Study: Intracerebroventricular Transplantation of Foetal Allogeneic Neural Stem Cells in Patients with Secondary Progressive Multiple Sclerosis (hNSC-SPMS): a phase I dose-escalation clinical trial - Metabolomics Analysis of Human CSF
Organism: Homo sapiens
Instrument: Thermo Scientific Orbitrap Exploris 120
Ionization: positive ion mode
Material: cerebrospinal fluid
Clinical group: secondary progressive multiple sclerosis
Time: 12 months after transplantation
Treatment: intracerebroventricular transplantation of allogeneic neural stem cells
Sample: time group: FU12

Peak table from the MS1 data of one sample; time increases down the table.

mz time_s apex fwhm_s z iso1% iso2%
808.5830 199 2.8e5 4 - - -
242.0738 199 2.5e5 3 - - -
79.0291 200 1.0e5 6 - - -
145.9795 200 9.5e4 2 - - -
80.0495 200 5.0e5 2 - - -
114.0734 200 3.0e5 2 - - -
472.9022 200 2.9e5 3 - - -
912.1975 200 1.8e5 1 1 86 78
515.3923 200 1.6e5 1 - - -
88.1122 200 9.3e4 2 - - -
707.1691 200 7.5e5 2 1 47 30
702.2141 200 4.3e5 2 1 54 54
562.1287 200 2.8e5 2 - - -
102.1279 200 2.6e5 4 - - -
227.9548 200 2.0e5 20 - - -
668.1775 200 2.0e5 1 - - -
627.1195 200 1.9e5 1 - - -
447.0997 200 1.8e5 2 - - -
686.1827 200 1.8e5 2 1 56 -
69.0447 200 1.7e5 1 - - -
694.1183 200 1.6e5 2 - - -
158.0965 200 1.5e5 2 - - -
775.1562 200 1.5e5 1 - - -
130.1591 200 1.4e5 2 - - -
719.2052 200 1.3e5 1 1 69 46
919.1534 200 1.2e5 2 - - -
695.1146 200 1.2e5 1 - - -
692.1388 200 1.1e5 2 1 51 -
363.9298 200 1.0e5 7 - - -
170.0964 200 9.8e4 2 - - -
714.2502 200 8.3e4 2 - - -
782.5675 200 8.0e4 3 - - -
855.2055 200 6.8e4 1 - - -
538.1499 200 5.5e4 1 - - -
519.1391 201 8.0e5 2 1 38 28
463.1306 201 6.2e5 1 1 25 25
331.2843 201 4.5e5 1 - - -
313.2737 201 3.6e5 1 - - -
147.9837 201 1.9e5 2 - - -
667.1765 201 1.8e5 2 - - -
87.0916 201 1.4e5 2 - - -
67.0416 201 8.7e4 2 - - -
271.2269 201 8.5e4 1 - - -
101.0711 201 7.5e4 2 - - -
166.0975 201 6.7e4 1 - - -
727.1429 201 5.5e4 1 - - -
780.1910 201 7.6e5 2 1 66 55
103.9555 201 2.0e5 3 - - -
745.1550 201 1.3e5 1 - - -
411.0938 201 1.1e5 21 - - -
747.1512 201 9.1e4 1 - - -
671.1353 201 4.8e4 1 - - -
693.1174 201 2.0e5 2 - - -
471.3659 201 1.4e5 2 1 22 -
917.1526 201 1.3e5 3 - - -
140.0683 202 2.0e5 3 - - -
341.3051 202 5.7e5 2 1 23 -
739.6065 202 2.6e5 2 1 49 10
386.2752 202 1.1e5 2 2 63 -
449.2851 202 8.8e4 2 1 23 -
565.4297 202 4.9e4 2 2 64 -
267.2683 202 4.6e4 2 - - -
248.1476 203 1.0e5 4 - - -
427.3394 203 7.9e4 2 1 25 -
83.0605 203 1.1e5 1 - - -
845.1133 203 3.9e5 1 1 69 59
447.0998 203 4.3e4 1 - - -
561.1281 204 5.4e5 20 - - -
619.0986 204 3.9e5 2 1 48 31
103.9555 204 2.1e5 1 - - -
842.1571 204 8.2e4 2 1 56 28
841.1573 204 8.2e4 1 - - -
807.2444 204 7.7e4 1 1 64 -
658.2242 204 4.9e4 4 1 45 -
614.1431 204 2.1e5 1 1 50 31
805.1492 204 1.3e5 1 1 80 53
799.1415 204 9.8e4 2 1 53 -
840.1573 204 9.2e4 1 - - -
806.2445 204 8.5e4 1 - - -
723.1644 204 6.3e4 2 1 67 33
145.9855 204 4.3e5 21 - - -
880.2639 204 1.6e5 4 1 69 52
105.9537 204 1.2e5 13 - - -
135.0029 204 1.2e5 17 - - -
383.3133 204 1.1e5 1 1 30 -
931.2022 204 8.6e4 2 1 71 57
880.1673 204 6.5e4 6 - - -
925.1737 204 6.1e4 4 1 72 71
632.1720 204 5.2e4 3 - - -
103.9555 204 2.1e5 7 - - -
820.1919 204 1.3e5 4 - - -
701.1379 204 7.1e4 5 1 53 41
655.1336 204 6.2e4 4 1 63 -
649.1247 205 1.2e5 3 1 43 44
124.0870 205 3.3e5 1 - - -
873.1603 205 4.3e4 4 - - -
702.2141 205 4.2e5 3 1 60 43
879.2472 205 5.0e4 4 - - -
817.1938 205 3.7e5 5 1 74 63
626.2160 205 1.6e5 3 1 43 -
559.0955 205 1.3e5 2 1 39 27
691.3975 205 8.9e4 3 1 45 -
631.1718 205 8.4e4 3 - - -
698.5001 205 8.2e4 3 - - -
821.1901 205 5.6e4 4 - - -
503.1077 205 4.6e4 2 - - -
596.1379 205 4.5e4 4 - - -
879.1659 206 1.0e5 6 - - -
521.1185 206 8.3e4 2 1 38 -
747.1525 206 8.1e4 5 1 45 -
554.1401 206 6.7e4 1 - - -
878.2467 206 5.5e4 4 - - -
685.1874 206 5.4e4 4 - - -
670.4684 206 7.3e5 3 1 43 9
99.0555 206 7.3e5 2 - - -
124.0871 206 7.3e5 1 1 6 -
83.0605 206 6.9e5 1 - - -
113.0711 206 6.1e5 1 - - -
87.0918 206 3.0e5 1 - - -
101.0712 206 1.8e5 1 - - -
165.1134 206 7.2e4 2 - - -
125.0710 206 6.7e4 2 - - -
881.1671 206 6.0e4 4 - - -
179.0926 206 5.9e4 2 - - -
100.0759 206 5.8e4 5 - - -
84.0809 206 4.7e4 2 - - -
108.0684 206 4.6e4 3 - - -
653.1249 206 4.4e4 3 - - -
147.9837 206 2.1e5 5 - - -
653.4416 206 6.2e4 2 1 35 -
727.1436 207 1.1e5 4 - - -
835.1237 207 2.9e5 3 1 73 49
728.1441 207 8.4e4 3 1 66 25
858.1080 207 4.8e4 1 1 67 -
745.1544 207 1.7e5 5 1 70 -
854.1754 207 5.7e4 4 1 71 68
789.1180 207 4.6e4 3 1 67 64
693.1174 208 2.5e5 3 1 53 44
859.1300 208 7.7e4 3 1 85 65
877.1605 208 1.1e5 3 1 81 -
940.2310 208 5.7e4 3 1 83 86
688.1620 208 9.8e4 3 1 58 48
110.5219 209 4.3e4 4 - - -
99.0555 209 4.2e5 4 - - -
83.0605 209 2.6e5 1 - - -
799.1416 209 1.1e5 2 1 78 51
805.1495 209 9.0e4 2 1 65 -
776.2328 209 7.4e4 7 1 72 -
96.0684 209 5.1e4 2 - - -
101.0348 209 4.9e4 1 - - -
147.9774 209 4.3e4 17 - - -
126.1027 210 1.2e5 4 - - -
112.0871 210 7.9e4 5 - - -
111.0919 210 7.7e4 5 - - -
153.1135 210 7.6e4 2 - - -
760.2014 210 7.4e4 5 - - -
151.0978 210 5.2e4 4 - - -
167.1291 210 5.1e4 2 - - -
155.1292 210 4.5e4 3 - - -
216.9227 210 1.8e5 21 - - -
171.1491 210 6.4e4 18 - - -
179.0927 210 5.9e4 3 - - -
100.1123 210 4.6e4 18 - - -
218.9197 210 6.6e4 19 - - -
761.2022 211 4.5e4 4 - - -
101.0711 211 8.8e4 5 - - -
124.0871 211 5.0e5 3 - - -
123.0792 211 2.1e5 4 - - -
110.0715 211 1.2e5 2 - - -
529.0847 211 2.0e5 3 1 40 34
507.1027 211 4.3e4 2 - - -
524.1293 212 1.1e5 3 1 27 30
719.2089 212 4.6e4 2 - - -
163.0978 212 1.8e5 2 - - -
140.0819 212 1.6e5 3 - - -
746.2588 212 6.9e4 5 - - -
107.0606 212 6.3e4 4 - - -
136.0870 212 5.9e4 4 - - -
95.0606 212 5.7e4 4 - - -
743.2605 213 3.6e5 5 1 63 37
738.3050 213 1.4e5 4 1 60 42
431.0681 213 6.3e4 2 - - -
595.1552 213 7.3e4 3 1 41 -
780.1912 213 4.2e5 2 - - -
781.1911 213 3.6e5 2 1 70 31
767.1361 213 3.3e5 4 1 65 51
807.1285 213 5.2e4 2 1 59 62
808.2233 213 4.7e4 2 1 80 61
727.1434 213 5.7e4 2 1 67 48
745.1537 213 4.7e4 2 - - -
284.2948 214 3.9e5 2 1 18 -
124.0871 214 3.5e5 1 - - -
83.0605 214 2.4e5 1 - - -
950.2865 214 6.8e4 6 - - -
951.2867 214 6.5e4 4 - - -
176.1056 214 4.4e4 3 - - -
703.4550 214 4.7e5 4 1 44 12
698.4996 214 2.0e5 4 1 44 12
667.1769 214 1.0e5 6 1 60 43
726.5312 214 5.1e4 3 - - -
